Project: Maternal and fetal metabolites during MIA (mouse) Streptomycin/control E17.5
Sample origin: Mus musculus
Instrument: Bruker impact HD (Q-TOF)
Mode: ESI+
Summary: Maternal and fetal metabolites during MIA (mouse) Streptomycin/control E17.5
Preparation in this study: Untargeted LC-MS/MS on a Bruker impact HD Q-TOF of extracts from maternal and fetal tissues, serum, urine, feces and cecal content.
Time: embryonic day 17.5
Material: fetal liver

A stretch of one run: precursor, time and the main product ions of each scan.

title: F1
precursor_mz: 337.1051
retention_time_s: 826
x: [131.968,145.107,176.998,179.950,180.036,190.876,200.915,203.959,209.849,220.914,226.966,227.949,231.933,239.874,244.886,248.916,250.914,255.992,263.045,265.061,269.897,279.034,286.885,290.866,301.920,303.927,312.959,314.370,314.878,315.809,330.367,331.829,334.962,337.105]
abundance: [7,8,4,5,11,6,6,11,8,7,7,6,10,10,7,6,7,4,8,5,6,4,9,8,9,7,6,10,8,5,5,7,6,100]

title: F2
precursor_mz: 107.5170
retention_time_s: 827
x: [77.000,93.020,95.010,97.009,97.877,101.992,105.028]
abundance: [8,100,14,15,5,9,24]

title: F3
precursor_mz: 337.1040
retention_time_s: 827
x: [79.022,112.992,116.968,130.992,131.008,140.971,146.998,147.983,149.970,153.003,173.985,178.982,185.012,191.887,198.974,221.882,236.896,250.981,253.876,257.913,261.885,263.006,265.878,270.924,272.831,280.939,287.887,289.969,294.792,299.850,301.902,309.903,322.898,331.408,333.154,337.108]
abundance: [13,7,8,8,18,17,7,7,13,9,8,7,7,7,8,8,11,13,7,7,9,9,7,8,7,7,7,11,18,12,10,10,8,11,8,100]

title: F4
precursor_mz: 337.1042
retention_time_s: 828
x: [126.984,132.929,145.935,175.002,183.897,184.949,191.013,195.026,195.878,200.870,202.954,208.895,219.029,219.892,227.976,243.856,244.858,245.025,249.020,269.889,273.930,273.983,279.034,284.943,287.921,290.843,292.934,297.348,298.769,305.968,307.003,310.941,311.188,311.952,326.895,337.107]
abundance: [8,6,6,8,9,6,5,12,11,9,8,15,7,10,9,7,8,7,7,8,9,8,9,8,7,6,7,12,8,9,9,17,7,7,6,100]

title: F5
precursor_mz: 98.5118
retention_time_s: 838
x: [86.004,87.004,89.014,95.011,96.009,97.010]
abundance: [10,87,5,9,100,4]

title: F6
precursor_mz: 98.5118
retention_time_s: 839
x: [86.007,87.004,87.102,88.006,90.948,95.986,96.009]
abundance: [5,93,6,5,19,4,100]

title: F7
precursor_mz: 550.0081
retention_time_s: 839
x: [74.932,82.978,115.958,131.975,142.941,167.026,228.913,292.927,321.926,326.852,333.816,342.916,347.268,362.757,400.841,407.838,411.886,421.062,422.815,431.371,447.497,451.493,462.784,467.308,471.789,487.202,496.923,515.198,523.448,526.928,526.990,527.486,527.941,527.991,537.503,545.999]
abundance: [10,7,8,11,7,7,7,9,10,7,8,9,8,8,8,9,7,7,7,7,7,7,7,9,8,8,9,7,7,8,100,25,9,14,10,12]

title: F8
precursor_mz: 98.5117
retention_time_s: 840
x: [78.001,87.004,95.009,95.983,96.009,97.008]
abundance: [8,82,11,5,100,6]

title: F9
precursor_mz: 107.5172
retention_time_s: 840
x: [86.006,94.881,95.011,96.006,97.007]
abundance: [71,100,82,32,61]

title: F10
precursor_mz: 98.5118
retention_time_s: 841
x: [77.999,82.996,87.003,90.946,96.009]
abundance: [6,5,77,6,100]

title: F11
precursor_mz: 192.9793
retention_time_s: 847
x: [116.962,117.079,123.961,131.972,135.043,136.007,137.950,142.970,144.951,145.965,146.984,147.985,148.988,151.040,160.957,161.984,162.964,163.009,164.986,167.023,168.948,169.003,170.947,174.142,174.949,174.983,177.051,178.991,182.997,192.980]
abundance: [8,8,17,5,12,10,5,8,7,12,7,7,25,10,8,7,7,4,57,6,12,6,11,9,6,9,10,5,10,100]

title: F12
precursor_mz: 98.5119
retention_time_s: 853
x: [77.998,87.004,90.947,96.010]
abundance: [28,100,12,34]

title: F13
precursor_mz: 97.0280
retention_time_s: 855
x: [74.950,86.888,87.006,87.079]
abundance: [57,30,100,43]

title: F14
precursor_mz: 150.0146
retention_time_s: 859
x: [105.033,110.009,117.009,126.998,128.025,132.960,137.028,138.959,146.014,146.032,150.014]
abundance: [21,5,9,6,8,13,11,8,8,7,100]

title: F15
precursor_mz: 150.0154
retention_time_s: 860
x: [104.008,105.033,106.033,122.020,126.999,132.004,132.101,146.029,147.032,150.015]
abundance: [21,41,31,54,37,56,16,28,23,100]

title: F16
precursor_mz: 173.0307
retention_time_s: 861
x: [90.903,99.003,104.009,107.943,115.037,125.988,126.973,130.968,132.003,143.999,146.032,148.977,149.037,149.889,149.945,149.995,150.014,151.938]
abundance: [12,7,24,6,13,12,11,28,46,16,9,36,15,5,12,12,100,9]

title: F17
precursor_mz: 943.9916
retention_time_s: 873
x: [176.025,326.016,361.049,418.443,510.859,518.788,527.743,559.720,581.210,616.332,618.884,677.601,697.865,731.737,755.384,788.786,789.328,793.625,796.439,806.801,817.299,818.788,824.551,828.682,929.768,943.991]
abundance: [13,11,11,13,8,10,7,8,12,12,9,7,14,5,6,8,9,19,10,11,11,8,14,8,8,100]

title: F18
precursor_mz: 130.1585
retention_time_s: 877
x: [86.090,102.011,107.028,112.991,113.058,115.971,130.158]
abundance: [11,12,7,11,8,9,100]

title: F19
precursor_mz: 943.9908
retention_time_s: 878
x: [80.943,185.041,410.942,441.969,455.990,460.424,592.292,627.145,649.886,661.673,670.720,676.875,683.808,695.897,696.814,702.336,709.794,715.158,729.581,742.919,751.294,752.735,774.333,776.843,795.718,812.782,841.812,863.225,892.164,928.565,939.660,942.444,943.992]
abundance: [9,10,9,15,6,13,8,9,12,14,10,10,12,14,5,12,7,9,10,7,14,11,9,11,6,14,7,15,13,11,6,7,100]

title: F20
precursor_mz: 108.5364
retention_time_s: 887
x: [78.997,81.033,87.003,98.511]
abundance: [8,18,40,100]

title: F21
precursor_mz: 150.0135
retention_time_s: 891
x: [97.088,105.032,106.037,122.017,129.979,132.009,132.107,140.953,146.031,150.013]
abundance: [18,11,14,8,15,12,8,11,11,100]

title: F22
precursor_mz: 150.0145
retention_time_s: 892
x: [92.057,110.016,127.036,128.022,132.005,132.096,133.094,134.993,150.018]
abundance: [19,15,13,18,43,13,8,10,100]

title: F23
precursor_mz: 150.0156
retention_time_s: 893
x: [115.847,128.025,132.003,150.014]
abundance: [5,25,10,100]
